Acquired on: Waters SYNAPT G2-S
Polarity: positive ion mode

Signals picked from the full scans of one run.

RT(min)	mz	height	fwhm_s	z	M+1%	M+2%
0.14	577.5164	1.3e3	10	-	-	-
0.16	273.0886	1.7e3	8	-	-	-
0.16	366.2063	1.2e3	8	-	-	-
0.17	246.9794	1.3e3	9	-	-	-
0.17	247.2413	1.3e3	8	-	-	-
0.17	365.1388	1.3e3	8	-	-	-
0.17	549.4852	1.2e3	8	-	-	-
0.17	228.9328	1.1e3	8	-	-	-
0.21	553.3864	1.3e3	7	-	-	-
0.21	429.0885	1.1e3	10	-	-	-
0.23	77.0383	1.1e3	7	-	-	-
0.24	281.1752	1.4e3	9	-	-	-
0.24	705.5005	1.4e3	11	-	-	-
0.24	240.8839	1.3e3	10	-	-	-
0.28	233.0819	2.9e3	6	-	-	-
0.28	415.2708	1.3e3	7	-	-	-
0.38	165.0219	1.2e4	17	-	-	-
0.38	146.9733	1.2e4	12	-	-	-
0.38	428.2931	1.1e4	13	-	-	-
0.38	239.0197	7.0e3	9	-	-	-
0.40	406.1114	1.1e5	12	1	29	12
0.40	381.2959	7.3e4	13	1	22	-
0.40	437.1916	7.2e4	12	1	27	-
0.40	413.2331	5.9e4	9	1	27	58
0.40	328.0651	3.9e4	12	1	21	-
0.40	620.2102	3.9e4	9	1	49	-
0.40	452.1168	3.7e4	12	1	29	-
0.40	266.1049	3.3e4	14	-	-	-
0.40	298.0546	3.1e4	12	-	-	-
0.40	364.2072	3.0e4	14	-	-	-
0.40	610.1814	2.9e4	12	1	46	54
0.40	353.2647	2.9e4	13	-	-	-
0.40	459.2387	2.5e4	12	1	31	-
0.40	788.2387	2.4e4	12	1	60	37
0.40	295.0817	1.9e4	14	-	-	-
0.40	186.0941	1.8e4	12	-	-	-
0.40	295.1938	1.7e4	16	-	-	-
0.40	399.2569	1.7e4	14	-	-	-
0.40	532.1346	1.7e4	12	-	-	-
0.40	615.2075	1.7e4	9	-	-	-
0.40	804.2143	1.6e4	12	1	56	-
0.40	147.0113	1.5e4	14	-	-	-
0.40	339.1968	1.3e4	9	-	-	-
0.40	188.0004	1.2e4	13	-	-	-
0.40	1003.4369	1.2e4	5	-	-	-
0.40	719.2650	1.2e4	7	-	-	-
0.40	346.0754	1.2e4	12	-	-	-
0.40	210.5864	1.2e4	16	-	-	-
0.40	616.2091	1.1e4	7	-	-	-
0.40	581.2393	1.1e4	12	-	-	-
0.40	514.1689	1.1e4	6	-	-	-
0.40	820.1877	1.1e4	4	-	-	-
0.40	484.1618	1.1e4	6	-	-	-
0.40	566.2189	1.0e4	7	2	87	-
0.40	454.2590	9.9e3	7	-	-	-
0.40	380.2233	9.9e3	12	-	-	-
0.40	337.1810	9.7e3	13	-	-	-
0.40	297.1171	9.5e3	15	-	-	-
0.40	109.1009	9.4e3	12	-	-	-
0.40	500.1558	8.9e3	6	-	-	-
0.40	375.2481	8.6e3	13	-	-	-
0.40	233.0987	8.3e3	9	-	-	-
0.40	404.1158	7.8e3	8	-	-	-
0.40	454.1316	7.4e3	16	-	-	-
0.40	551.2426	6.7e3	8	-	-	-
0.41	520.2857	8.6e6	12	1	39	10
0.41	642.3199	7.4e6	14	1	44	13
0.41	428.1872	3.8e6	12	1	29	8
0.41	260.0941	1.3e6	12	1	15	5
0.41	341.3039	1.0e6	12	1	22	3
0.41	442.2391	8.6e5	12	1	32	9
0.41	542.2675	7.0e5	12	1	38	11
0.41	658.2933	6.5e5	20	1	45	21
0.41	350.1408	6.0e5	12	1	24	7
0.41	91.0538	5.2e5	12	1	7	-
0.41	586.2571	4.7e5	14	1	39	21
0.41	639.3111	4.2e5	7	2	90	-
0.41	313.2728	4.0e5	12	1	21	3
0.41	216.1045	3.5e5	12	1	15	5
0.41	384.1974	3.3e5	12	1	35	10
0.41	264.1586	3.1e5	12	1	17	-
0.41	496.1581	2.5e5	9	1	34	16
0.41	704.2897	2.3e5	12	1	47	17
0.41	160.0785	2.1e5	12	1	12	4
0.41	234.1149	1.8e5	12	1	17	6
0.41	531.2700	1.3e5	7	2	85	-
0.41	611.2797	1.2e5	7	2	88	-
0.41	553.2649	1.0e5	7	2	87	-
0.41	688.3121	1.0e5	12	1	58	36
0.41	324.1615	1.0e5	12	1	26	7
0.41	175.0781	1.0e5	12	1	8	12
0.41	603.2909	1.0e5	9	2	100	-
0.41	631.3223	9.9e4	7	2	107	-
0.41	542.1634	9.5e4	9	1	38	15
0.41	720.2622	8.8e4	9	1	58	32
0.41	458.7700	8.6e4	12	2	69	-
0.41	589.2837	8.2e4	7	2	78	-
0.41	632.2498	8.1e4	12	1	55	35
0.41	415.2101	8.0e4	12	1	29	-
0.41	466.7524	7.6e4	12	2	64	-
0.41	378.2876	7.4e4	12	2	46	-
0.41	547.2453	7.3e4	7	2	77	-
0.41	176.0705	6.5e4	12	1	18	-
0.41	364.2720	6.0e4	12	2	49	-
0.41	575.2597	5.9e4	9	2	98	-
0.41	637.3028	5.9e4	12	1	39	-
0.41	198.0942	5.9e4	12	1	16	-
0.41	338.1404	5.7e4	12	1	24	-
0.41	581.2963	5.6e4	7	2	99	-
0.41	674.2568	5.3e4	9	1	54	20
0.41	306.1510	5.2e4	12	1	27	-
0.41	212.0751	5.2e4	14	2	25	-
0.41	242.0837	5.2e4	12	1	18	-
0.41	604.2378	5.1e4	12	1	42	18
0.41	654.1710	5.0e4	12	1	46	50
0.41	250.1250	4.9e4	12	1	21	-
0.41	272.5939	4.7e4	15	-	-	-
0.41	480.2545	4.1e4	12	-	-	-
0.41	206.1170	3.9e4	12	-	-	-
0.41	450.7846	3.9e4	9	2	79	-
0.41	558.2344	3.7e4	12	1	45	-
0.41	323.2247	3.7e4	14	1	22	-
0.41	119.0853	3.4e4	12	-	-	-
0.41	576.3480	3.3e4	12	1	47	-
0.41	647.2980	3.2e4	9	2	90	-
0.41	506.2335	3.1e4	12	1	46	-
0.41	320.1301	3.0e4	12	1	28	-
0.41	199.0778	3.0e4	12	-	-	-
0.41	433.7561	3.0e4	12	2	71	-
0.41	521.2557	2.9e4	9	-	-	-
0.41	464.1168	2.8e4	9	1	30	-
0.41	486.2298	2.8e4	12	1	43	-
0.41	356.2834	2.8e4	12	2	57	-
0.41	480.1861	2.8e4	12	1	39	-
0.41	337.0919	2.7e4	14	1	27	-
0.41	444.7576	2.6e4	12	2	74	-
0.41	352.1924	2.6e4	12	-	-	-
0.41	187.0781	2.6e4	12	-	-	-
0.41	682.2586	2.5e4	12	1	47	59
0.41	574.2049	2.5e4	7	1	51	-
0.41	592.2353	2.4e4	7	2	64	-
0.41	494.7834	2.3e4	12	2	70	-
0.41	620.2664	2.2e4	7	2	67	-
0.41	453.1659	2.1e4	13	-	-	-
0.41	366.1871	2.1e4	12	-	-	-
0.41	149.0625	2.1e4	12	-	-	-
0.41	257.5888	2.1e4	14	-	-	-
0.41	597.2720	2.0e4	7	2	91	-
0.41	173.0624	2.0e4	12	-	-	-
0.41	276.1405	1.9e4	12	-	-	-
0.41	230.0835	1.9e4	12	-	-	-
0.41	280.0626	1.9e4	12	-	-	-
0.41	336.1245	1.9e4	12	-	-	-
0.41	397.2614	1.8e4	12	-	-	-
0.41	80.0490	1.8e4	12	-	-	-
0.41	494.1620	1.8e4	7	-	-	-
0.41	526.1907	1.8e4	13	-	-	-
0.41	227.0817	1.8e4	14	-	-	-
0.41	619.2662	1.7e4	7	2	99	-
0.41	485.7305	1.7e4	12	-	-	-
0.41	403.2784	1.7e4	14	-	-	-
0.41	449.7306	1.7e4	7	2	59	-
0.41	220.1147	1.7e4	12	-	-	-
0.41	267.2673	1.6e4	12	-	-	-
0.41	318.1124	1.6e4	12	-	-	-
0.41	502.2752	1.6e4	12	-	-	-
0.41	258.0788	1.6e4	13	-	-	-
0.41	412.2293	1.6e4	12	-	-	-
0.41	271.2624	1.6e4	12	-	-	-
0.41	539.2589	1.5e4	7	2	72	-
0.41	358.0907	1.5e4	7	-	-	-
0.41	710.2339	1.4e4	12	1	56	58
0.41	742.2440	1.4e4	9	-	-	-
0.41	591.2356	1.4e4	5	2	79	-
0.41	410.1444	1.4e4	13	-	-	-
0.41	327.2883	1.4e4	12	-	-	-
0.41	543.4257	1.4e4	7	2	67	-
0.41	419.7404	1.3e4	9	2	75	-
0.41	386.2743	1.3e4	7	-	-	-
0.41	446.1977	1.3e4	13	-	-	-
0.41	570.2406	1.3e4	5	-	-	-
0.41	135.0623	1.2e4	14	-	-	-
0.41	430.2396	1.2e4	12	-	-	-
0.41	304.2837	1.2e4	7	-	-	-
0.41	584.1989	1.2e4	12	-	-	-
0.41	569.2398	1.2e4	6	-	-	-
0.41	643.4945	1.2e4	9	-	-	-
0.41	466.1490	1.1e4	9	-	-	-
0.41	512.2561	1.1e4	13	-	-	-
0.41	495.1629	1.1e4	7	-	-	-
0.41	285.2415	1.1e4	12	-	-	-
0.41	521.2064	1.1e4	10	-	-	-
0.41	521.3513	1.1e4	6	-	-	-
0.41	485.2183	1.1e4	9	-	-	-
0.41	292.1344	1.1e4	12	-	-	-
0.41	505.2797	1.0e4	7	-	-	-
0.41	546.7462	1.0e4	5	-	-	-
0.41	355.2827	1.0e4	12	-	-	-
0.41	477.7448	1.0e4	10	2	84	-
0.41	172.0786	1.0e4	9	-	-	-
0.41	314.1254	1.0e4	14	-	-	-
0.41	475.3209	1.0e4	13	-	-	-
0.41	658.7852	9.8e3	9	-	-	-
0.41	118.0317	9.6e3	9	-	-	-
0.41	650.2956	9.6e3	6	-	-	-
0.41	186.0575	9.6e3	9	-	-	-
0.41	520.6006	9.4e3	6	-	-	-
0.41	369.2296	9.4e3	9	-	-	-
0.41	157.0674	9.1e3	9	-	-	-
0.41	756.2862	8.9e3	10	-	-	-
0.41	420.1493	8.7e3	5	-	-	-
0.41	534.1331	8.7e3	7	-	-	-
0.41	394.2182	8.5e3	10	-	-	-
0.41	643.6701	8.2e3	12	-	-	-
0.41	628.2045	8.2e3	6	-	-	-
0.41	511.2163	8.1e3	7	-	-	-
0.41	436.1220	7.7e3	4	-	-	-
0.41	431.2431	7.6e3	5	-	-	-
0.41	394.1676	7.5e3	14	-	-	-
0.41	367.1715	7.4e3	6	-	-	-
0.41	277.1246	7.4e3	14	-	-	-
0.41	467.2081	7.0e3	16	-	-	-
0.43	462.2442	9.2e5	12	1	34	10
0.43	368.1512	4.1e5	12	1	24	7
0.43	278.1046	2.0e5	12	1	12	-
0.43	480.7681	1.9e5	12	2	70	-
0.43	472.7793	8.5e4	12	2	82	-
0.43	410.1766	8.1e4	12	1	32	10
0.43	508.7991	5.5e4	12	2	74	-
0.43	443.2671	5.4e4	16	1	33	35
0.43	204.0681	4.6e4	12	-	-	-
0.43	92.9999	4.4e4	12	-	-	-
0.43	402.2080	4.3e4	12	1	37	23
0.43	294.1510	4.3e4	12	1	24	-
0.43	626.3459	4.2e4	16	1	46	-
0.43	622.2198	3.8e4	13	1	50	54
0.43	370.2989	3.5e4	12	2	58	-
0.43	583.2481	3.4e4	7	2	81	-
0.43	427.2886	3.3e4	15	-	-	-
0.43	161.0625	3.2e4	12	-	-	-
0.43	643.2865	3.2e4	15	-	-	-
0.43	724.2564	3.1e4	13	1	39	91
0.43	299.2934	3.0e4	12	-	-	-
0.43	214.0880	2.7e4	12	-	-	-
0.43	374.1618	2.5e4	15	-	-	-
0.43	521.3252	2.4e4	9	-	-	-
0.43	426.1672	2.4e4	12	1	30	-
0.43	369.3354	2.2e4	10	-	-	-
0.43	77.0049	2.2e4	12	-	-	-
0.43	402.1391	2.1e4	9	-	-	-
0.43	328.1716	2.0e4	12	-	-	-
0.43	772.2667	2.0e4	13	1	62	-
0.43	694.2605	2.0e4	13	1	46	48
0.43	643.3630	1.8e4	13	-	-	-
0.43	217.0886	1.7e4	12	-	-	-
0.43	486.2034	1.6e4	12	-	-	-
0.43	436.7688	1.5e4	9	2	83	-
0.43	582.2015	1.5e4	12	-	-	-
0.43	510.2136	1.4e4	13	-	-	-
0.43	648.2272	1.4e4	12	-	-	-
0.43	440.1461	1.4e4	14	-	-	-
0.43	142.0681	1.3e4	12	-	-	-
0.43	408.1811	1.3e4	9	-	-	-
0.43	484.2099	1.3e4	11	-	-	-
0.43	251.1076	1.2e4	10	-	-	-
0.43	649.2338	1.2e4	9	-	-	-
0.43	971.4860	1.2e4	6	-	-	-
0.43	602.2301	1.2e4	17	-	-	-
0.43	710.2933	1.1e4	12	-	-	-
0.43	643.1985	1.1e4	10	-	-	-
0.43	466.2085	1.1e4	17	-	-	-
0.43	411.7611	1.0e4	7	2	84	-
0.43	557.4408	1.0e4	6	2	83	-
0.43	382.1664	1.0e4	6	-	-	-
0.43	95.0852	9.9e3	13	-	-	-
0.43	441.1836	9.7e3	13	-	-	-
0.43	156.0494	9.6e3	13	-	-	-
0.43	503.2775	9.3e3	10	-	-	-
0.43	250.5992	9.2e3	15	-	-	-
0.43	124.0390	8.7e3	13	-	-	-
0.43	202.0885	8.2e3	8	-	-	-
0.43	468.1900	8.1e3	9	-	-	-
0.43	643.5892	8.1e3	13	-	-	-
0.43	100.0391	8.0e3	8	-	-	-
0.43	464.2077	7.8e3	8	-	-	-
0.43	638.1988	7.7e3	10	-	-	-
0.43	526.2933	7.6e3	13	-	-	-
0.43	316.1201	7.2e3	14	-	-	-
0.43	215.0725	7.0e3	9	-	-	-
0.43	213.0759	6.8e3	9	-	-	-
0.45	279.6200	6.8e4	15	2	42	-
0.45	301.6149	5.1e4	14	2	46	-
0.45	296.1153	2.8e4	15	-	-	-
0.45	621.3079	2.6e4	10	1	39	-
0.45	643.6359	1.3e4	15	-	-	-
0.45	376.1587	1.2e4	14	-	-	-
0.45	267.1063	1.0e4	15	-	-	-
0.45	392.1723	9.6e3	13	-	-	-
0.45	570.2834	9.5e3	16	-	-	-
0.45	268.1029	7.6e3	15	-	-	-
0.47	236.0860	2.9e4	16	2	39	-
0.47	245.1577	2.0e4	17	-	-	-
0.47	273.0954	2.0e4	15	-	-	-
0.47	375.1638	1.1e4	16	-	-	-
0.47	626.2137	1.0e4	12	-	-	-
0.47	226.5887	9.1e3	15	-	-	-
0.47	207.0708	8.4e3	18	-	-	-
0.47	221.0808	7.0e3	18	-	-	-
0.54	708.2617	1.2e4	14	-	-	-
0.54	231.1418	4.2e3	7	-	-	-
0.54	643.4632	3.6e3	12	-	-	-
0.57	710.2598	6.8e3	10	-	-	-
0.57	607.3887	4.2e3	18	-	-	-
0.59	663.4503	1.4e4	20	1	51	-
0.59	495.2630	3.4e3	12	-	-	-
0.60	685.4322	5.0e3	18	1	49	-
0.60	429.2930	3.3e3	16	-	-	-
0.64	307.0954	1.9e3	16	-	-	-
0.67	385.1713	4.9e3	25	-	-	-
0.69	579.3312	2.2e3	8	-	-	-
0.69	600.3670	1.8e3	5	-	-	-
0.69	556.4385	1.6e3	6	-	-	-
0.76	517.4159	2.0e3	9	-	-	-
0.76	259.0764	2.0e3	5	-	-	-
0.78	615.3343	1.5e3	6	-	-	-
0.79	135.1167	1.3e3	8	-	-	-
0.79	115.9788	1.3e3	10	-	-	-
0.83	156.8894	2.9e3	16	-	-	-
0.85	97.0755	1.7e3	8	-	-	-
0.86	128.0192	1.3e3	11	-	-	-
